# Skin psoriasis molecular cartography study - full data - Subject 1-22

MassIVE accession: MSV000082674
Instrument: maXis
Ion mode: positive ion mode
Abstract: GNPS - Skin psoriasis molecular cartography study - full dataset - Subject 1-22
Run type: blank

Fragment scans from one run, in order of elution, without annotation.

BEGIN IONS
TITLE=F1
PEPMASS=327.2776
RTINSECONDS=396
125.1311 58
152.0283 28
155.1062 100
165.1617 71
174.0012 57
249.2593 75
272.1468 74
282.2714 70
285.2693 59
303.2820 58
308.2123 22
309.2533 51
325.1265 71
END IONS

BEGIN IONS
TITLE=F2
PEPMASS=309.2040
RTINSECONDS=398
112.0449 11
113.0962 14
125.0123 12
133.0930 9
172.0179 9
197.0891 11
244.9844 12
289.2535 7
307.2088 31
307.2884 11
309.2037 100
END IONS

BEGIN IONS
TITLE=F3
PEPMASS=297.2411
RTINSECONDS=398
111.1146 18
173.1326 24
180.1453 15
240.2301 12
253.2540 27
257.2422 36
263.2385 17
291.2017 14
297.2387 100
END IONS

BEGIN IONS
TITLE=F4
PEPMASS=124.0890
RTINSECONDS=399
123.0757 6
124.0329 16
124.0866 100
END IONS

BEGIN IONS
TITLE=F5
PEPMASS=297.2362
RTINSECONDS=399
153.1654 54
163.0513 59
163.1470 80
183.0672 74
205.1220 100
233.2279 79
239.2385 39
251.1249 84
256.1344 70
257.1508 73
257.2460 70
279.0118 27
END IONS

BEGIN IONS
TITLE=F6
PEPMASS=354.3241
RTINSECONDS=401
93.0350 2
95.0159 7
95.0892 2
99.0631 6
117.0701 4
125.1306 3
131.0895 9
132.0901 4
135.0872 2
145.1048 2
147.0831 6
149.0975 3
169.1466 2
185.1296 2
251.1430 2
295.2805 2
313.2929 16
314.2854 3
315.2991 3
331.3032 100
332.3060 25
333.3051 6
349.3098 11
350.3173 3
354.3190 90
END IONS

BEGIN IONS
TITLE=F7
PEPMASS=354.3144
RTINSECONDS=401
79.0215 3
95.0149 3
99.0616 3
117.0752 3
121.0692 3
129.0794 3
131.0914 6
147.0854 5
295.2775 2
313.2959 23
314.2902 2
331.3039 100
332.3086 34
333.3074 6
349.3184 14
350.3102 2
END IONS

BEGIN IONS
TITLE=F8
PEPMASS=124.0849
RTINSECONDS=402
123.0872 6
124.0358 15
124.0879 100
END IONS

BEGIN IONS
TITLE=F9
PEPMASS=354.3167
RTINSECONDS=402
75.0266 3
93.0724 3
95.0164 4
96.0169 2
97.0495 2
99.0606 5
101.0409 4
111.0640 3
111.1150 3
113.0787 2
117.0734 5
131.0887 5
145.1080 2
147.0860 6
187.1506 2
231.2110 3
251.2762 2
295.2827 3
313.2936 13
314.2902 5
330.2885 2
331.3028 100
332.3062 33
333.2965 4
349.3082 6
350.3071 4
354.3177 93
END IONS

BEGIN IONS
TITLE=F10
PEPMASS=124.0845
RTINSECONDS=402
123.0941 11
124.0372 43
124.0871 100
END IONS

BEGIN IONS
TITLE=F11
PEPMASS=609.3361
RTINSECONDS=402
117.9941 6
145.1211 14
291.2133 14
381.1908 10
493.2420 13
600.2388 5
609.3376 100
END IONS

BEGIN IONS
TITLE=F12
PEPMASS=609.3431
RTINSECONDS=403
87.0478 11
217.1466 8
219.1703 6
233.1770 14
239.1546 8
278.2386 6
285.0042 4
286.0327 7
326.0113 4
374.2217 7
488.9642 3
510.3726 4
526.9127 3
527.9818 5
607.3934 10
609.3454 100
END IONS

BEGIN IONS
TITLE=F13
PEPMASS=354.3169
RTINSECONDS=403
77.0051 3
95.0149 9
97.0496 3
111.0669 2
113.0264 3
113.0796 3
117.0721 5
121.0703 3
131.0890 3
147.0792 3
149.0984 3
169.1371 3
221.2306 2
296.3143 2
313.2897 15
314.3014 4
331.3038 100
332.3040 27
333.3063 7
349.3134 11
350.3185 2
354.3186 95
END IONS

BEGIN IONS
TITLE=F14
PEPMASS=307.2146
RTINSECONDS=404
123.0400 86
184.0827 59
214.1025 87
239.1113 82
248.0961 74
265.1016 66
267.0979 82
305.2162 53
305.2547 100
END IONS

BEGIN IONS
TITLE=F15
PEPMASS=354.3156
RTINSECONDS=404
95.0168 4
107.0539 2
113.0768 6
117.0734 5
131.0894 11
135.0853 3
149.1003 2
215.1826 2
245.2319 2
313.2925 21
314.2979 2
331.3035 100
332.3053 20
333.3015 3
349.3122 8
354.3186 65
END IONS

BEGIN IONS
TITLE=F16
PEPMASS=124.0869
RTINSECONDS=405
82.0651 5
124.0871 100
END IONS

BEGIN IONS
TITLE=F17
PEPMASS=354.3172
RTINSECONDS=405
95.0154 3
97.1027 2
99.0625 2
107.0526 3
115.0568 2
117.0737 3
131.0879 8
147.0827 3
313.2918 21
314.2949 5
330.2882 3
331.3029 100
332.3040 30
333.3048 4
349.3077 6
350.3194 2
354.3168 75
END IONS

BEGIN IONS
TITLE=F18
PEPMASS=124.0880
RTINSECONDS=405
123.0527 2
123.0901 6
124.0373 38
124.0880 100
END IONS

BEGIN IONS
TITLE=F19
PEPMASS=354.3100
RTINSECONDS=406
77.0055 7
95.0164 5
97.1019 7
99.0606 9
100.0722 4
101.0448 4
113.0234 5
113.0752 10
117.0717 7
121.0694 3
131.0865 4
135.0826 7
141.1617 4
147.0837 10
167.1285 3
174.1414 5
194.0150 3
203.1784 4
269.2242 3
301.2500 3
313.2913 28
314.2953 9
329.2882 4
331.3029 100
331.7202 4
332.3069 24
349.3161 8
350.3148 5
END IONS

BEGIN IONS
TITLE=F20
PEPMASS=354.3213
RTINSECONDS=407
83.0900 2
95.0158 6
99.0615 6
117.0722 8
131.0871 5
147.0857 2
149.0974 2
155.1877 2
267.2497 2
313.2929 13
314.2981 3
331.3022 100
332.3037 20
333.3044 5
349.3130 5
354.3176 78
END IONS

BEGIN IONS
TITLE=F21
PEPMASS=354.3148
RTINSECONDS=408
93.0379 4
95.0158 7
97.1032 2
99.0623 4
117.0713 4
131.0880 6
135.0966 2
139.0850 2
147.0829 2
245.2275 3
251.2715 2
313.2928 12
314.2944 5
331.3042 100
332.3046 24
333.3067 3
349.3114 8
350.3231 4
354.3181 88
END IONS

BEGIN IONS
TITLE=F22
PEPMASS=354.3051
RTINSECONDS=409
95.0172 4
97.1026 2
99.0636 4
113.0781 3
117.0743 2
121.0657 2
131.0896 4
145.1077 2
147.0860 5
313.2925 22
314.2991 3
331.3014 100
332.3062 20
333.3071 6
349.3151 5
350.3231 2
END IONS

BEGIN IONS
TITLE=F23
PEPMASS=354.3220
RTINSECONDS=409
95.0181 3
107.0513 2
115.0579 2
117.0718 3
131.0882 5
135.0825 2
147.0834 4
313.2901 16
314.2957 5
331.3028 97
332.3043 28
333.2974 4
349.3135 7
350.3152 2
354.3170 100
END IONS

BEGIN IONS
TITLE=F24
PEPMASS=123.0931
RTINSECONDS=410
122.0766 17
122.3594 8
123.0904 100
END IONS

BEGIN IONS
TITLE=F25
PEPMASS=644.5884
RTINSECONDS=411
153.0045 17
171.0126 74
173.0208 19
190.0242 15
310.2481 22
315.1565 31
349.9944 28
389.2932 31
391.3004 100
392.3138 10
393.9388 14
400.8387 15
407.2973 17
408.3012 19
431.3993 22
445.3048 22
558.5742 18
591.3398 29
642.4415 26
END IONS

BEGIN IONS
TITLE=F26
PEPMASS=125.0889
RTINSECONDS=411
84.9596 100
END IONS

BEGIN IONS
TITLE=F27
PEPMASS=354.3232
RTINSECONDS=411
77.0034 3
95.0135 2
97.0444 3
99.0609 5
100.0615 2
112.0616 3
113.0759 2
117.0706 5
121.0740 2
129.0689 3
131.0859 8
141.1064 2
145.1065 2
147.0810 7
149.1012 2
174.1407 2
245.2227 3
251.2764 3
313.2890 14
314.2916 5
329.2809 2
331.2578 3
331.3022 100
332.3064 21
333.2994 4
349.3083 5
350.3201 2
354.3189 86
END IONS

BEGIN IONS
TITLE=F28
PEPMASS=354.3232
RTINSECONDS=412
95.0156 4
97.0987 2
99.0619 5
101.0422 3
111.1162 2
113.0747 4
117.0729 4
131.0868 5
135.0842 3
147.0822 5
251.2718 2
295.2778 2
313.2918 22
314.2929 7
331.3012 100
332.3032 25
333.3090 3
349.3145 7
END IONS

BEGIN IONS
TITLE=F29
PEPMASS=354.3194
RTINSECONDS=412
95.0168 5
99.0615 7
101.0414 2
117.0730 10
121.0675 3
131.0890 5
261.2256 2
313.2926 22
314.2957 4
331.3026 100
332.3047 26
333.3042 5
349.3139 13
354.3187 99
END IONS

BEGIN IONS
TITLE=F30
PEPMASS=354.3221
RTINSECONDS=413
95.0151 4
99.0604 9
101.0424 2
113.0771 3
117.0725 5
121.0673 2
131.0871 4
147.0833 5
245.2330 3
295.2675 2
313.2912 25
314.2928 4
331.3017 100
332.3036 20
333.3080 6
349.3065 5
350.3074 5
354.3185 96
END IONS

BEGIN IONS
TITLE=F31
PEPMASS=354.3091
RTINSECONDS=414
95.0166 4
101.0413 2
117.0747 7
131.0883 6
146.1075 2
147.0797 2
296.2804 2
313.2921 25
314.2972 5
331.3015 100
332.3053 26
333.3025 5
349.3116 10
350.3139 4
END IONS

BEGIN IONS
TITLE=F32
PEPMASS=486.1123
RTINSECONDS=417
205.0187 15
214.0650 17
223.0735 14
224.0625 16
225.0632 15
233.1138 22
284.0461 15
300.0623 21
301.0858 21
303.0594 13
315.7107 5
341.1693 11
360.2729 16
377.0849 14
383.2211 16
483.1989 10
486.1102 100
END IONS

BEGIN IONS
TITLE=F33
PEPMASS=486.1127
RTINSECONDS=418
129.0503 16
207.9348 11
210.0266 14
223.0879 12
233.7497 7
256.1196 17
261.1668 12
298.0825 9
299.9662 13
300.0693 23
301.0570 12
302.0690 4
314.0606 9
373.0905 14
409.8231 11
415.2758 13
421.2105 13
429.2485 11
454.9380 8
483.2565 16
484.2863 22
486.1094 100
END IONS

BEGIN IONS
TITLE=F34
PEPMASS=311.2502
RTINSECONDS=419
97.0446 100
99.0599 82
117.0736 60
120.0817 81
121.0957 72
123.1163 81
147.0884 58
214.1046 79
222.1572 52
262.2154 51
266.0908 79
293.1691 79
294.2476 27
296.1435 36
301.9599 64
END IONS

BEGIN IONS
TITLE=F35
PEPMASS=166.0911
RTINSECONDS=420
82.0284 26
124.0865 100
125.0771 20
END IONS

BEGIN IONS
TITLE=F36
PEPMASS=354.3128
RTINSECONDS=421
85.0979 2
94.9084 5
95.0147 6
101.0390 3
107.0512 3
111.1137 4
113.0789 3
117.0727 2
131.0883 7
145.0997 3
147.0818 3
173.1312 3
175.1186 2
205.1673 2
285.2633 2
313.2889 19
314.2909 9
331.3020 100
332.3062 24
333.2993 7
339.2972 2
349.3081 9
350.3195 3
END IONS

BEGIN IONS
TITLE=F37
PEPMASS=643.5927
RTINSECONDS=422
101.0965 9
122.0134 5
137.0114 8
171.0145 19
172.0156 6
296.2188 5
311.1101 4
314.7700 4
316.7621 7
360.8857 4
369.2482 5
391.3073 23
392.3047 7
394.3251 4
407.2975 6
409.2922 4
414.3041 4
428.3035 5
476.7962 4
503.3083 4
625.4321 3
637.6075 2
643.5907 100
END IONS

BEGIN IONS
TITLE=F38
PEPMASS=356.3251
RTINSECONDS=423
90.0430 3
93.0714 3
95.0171 5
113.0799 3
117.0737 6
118.0820 3
121.0701 4
123.1168 2
131.0874 12
135.0854 2
147.0860 3
167.1857 3
169.1358 2
191.9129 2
295.2883 4
296.3043 3
313.2891 43
314.2975 5
315.3023 3
331.3026 100
332.3069 40
333.3011 18
334.3090 4
339.2881 2
341.3135 2
349.3118 9
354.3191 90
356.3200 10
END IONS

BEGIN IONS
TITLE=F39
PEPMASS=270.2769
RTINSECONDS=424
113.1364 59
128.0740 61
168.0386 100
219.1685 33
229.0923 34
233.2282 92
248.0027 64
251.2341 60
253.2181 89
254.2482 52
255.2314 80
END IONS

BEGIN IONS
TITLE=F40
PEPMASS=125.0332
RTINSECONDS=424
106.9964 100
END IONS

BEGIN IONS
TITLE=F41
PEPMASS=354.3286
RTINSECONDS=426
77.0036 2
95.0155 6
99.0628 7
100.0646 3
117.0735 6
131.0891 5
147.0842 5
217.1959 2
295.2825 3
313.2900 26
314.2909 3
331.3033 100
332.3045 23
333.3038 5
338.3370 2
349.3137 11
END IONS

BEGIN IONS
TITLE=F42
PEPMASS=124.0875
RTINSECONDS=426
96.0609 4
124.0872 100
END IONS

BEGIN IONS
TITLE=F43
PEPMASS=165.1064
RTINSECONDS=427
124.0852 94
125.0894 78
148.0916 67
165.1051 100
END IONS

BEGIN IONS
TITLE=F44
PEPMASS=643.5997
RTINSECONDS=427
117.0930 7
138.0018 6
153.0074 2
161.0402 9
171.0122 30
174.0092 7
207.0817 7
315.2009 7
329.1447 4
354.2823 8
362.2526 6
391.3047 16
392.3064 11
407.3017 15
408.2983 14
409.3068 8
411.2917 4
414.3232 6
461.2874 8
497.2688 6
559.2495 6
625.5630 5
640.5599 2
641.3617 7
641.5670 5
643.5967 100
END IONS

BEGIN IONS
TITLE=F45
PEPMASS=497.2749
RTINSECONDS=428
140.0673 9
163.0387 14
168.0445 21
169.0310 26
195.1228 11
224.1187 6
283.1763 12
284.1792 20
294.2471 12
295.1134 9
308.1051 12
309.1171 15
353.2612 16
354.2752 13
363.1697 3
390.2192 3
441.1996 7
494.5608 5
495.2079 7
497.2720 100
END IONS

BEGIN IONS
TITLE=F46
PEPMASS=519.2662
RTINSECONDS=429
113.0538 18
195.0300 9
215.0508 15
251.0400 10
265.1661 9
308.2088 16
364.1679 9
399.2792 12
419.2299 4
423.2132 13
465.2610 8
475.2846 18
476.3002 14
478.2990 10
499.1178 10
501.4464 10
516.3336 9
516.3580 10
517.3759 9
519.2589 100
END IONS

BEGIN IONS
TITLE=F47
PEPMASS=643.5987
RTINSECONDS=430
121.0137 12
125.0883 37
153.0004 44
166.0972 20
167.1009 29
171.0142 71
172.9928 28
218.0778 22
251.0477 23
270.2326 32
291.2223 18
299.0190 28
306.1782 31
311.2833 26
315.2252 20
316.7966 13
374.3062 14
389.2934 25
391.3015 100
392.3122 47
393.3258 21
407.3088 24
408.2983 13
425.3047 20
432.3297 11
465.1521 11
497.2628 39
519.2643 13
END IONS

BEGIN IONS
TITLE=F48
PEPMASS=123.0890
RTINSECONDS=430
95.0661 30
105.0300 33
113.9631 16
123.0891 100
END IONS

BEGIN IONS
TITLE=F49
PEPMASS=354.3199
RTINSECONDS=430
77.0043 2
95.0152 6
99.0651 5
101.0441 3
111.1158 3
113.0776 3
117.0727 6
131.0869 3
135.0848 2
147.0818 6
257.2275 3
313.2934 17
314.3000 4
331.3027 100
332.3025 20
333.2985 4
349.3140 8
354.3183 81
END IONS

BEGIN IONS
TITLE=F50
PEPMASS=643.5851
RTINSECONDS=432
137.0095 28
139.0207 9
153.0060 18
155.0135 8
156.0169 6
159.0930 8
169.0810 10
170.9702 9
171.0095 31
172.0153 26
195.1074 9
205.0707 10
233.1738 7
237.1428 7
251.0791 8
362.1696 10
380.3350 9
387.2857 7
389.3141 8
391.3244 17
391.3951 8
392.3178 28
407.2924 20
409.3093 5
497.2779 11
498.2757 5
519.2650 14
643.5869 100
END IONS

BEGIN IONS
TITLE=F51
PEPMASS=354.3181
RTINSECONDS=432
95.0150 2
97.0461 2
99.0654 3
101.0435 2
112.0595 2
113.0774 4
117.0734 6
131.0880 5
147.0894 4
295.2820 3
313.2961 22
314.2953 5
331.3024 100
332.3043 22
333.3094 4
349.3136 5
354.3195 100
END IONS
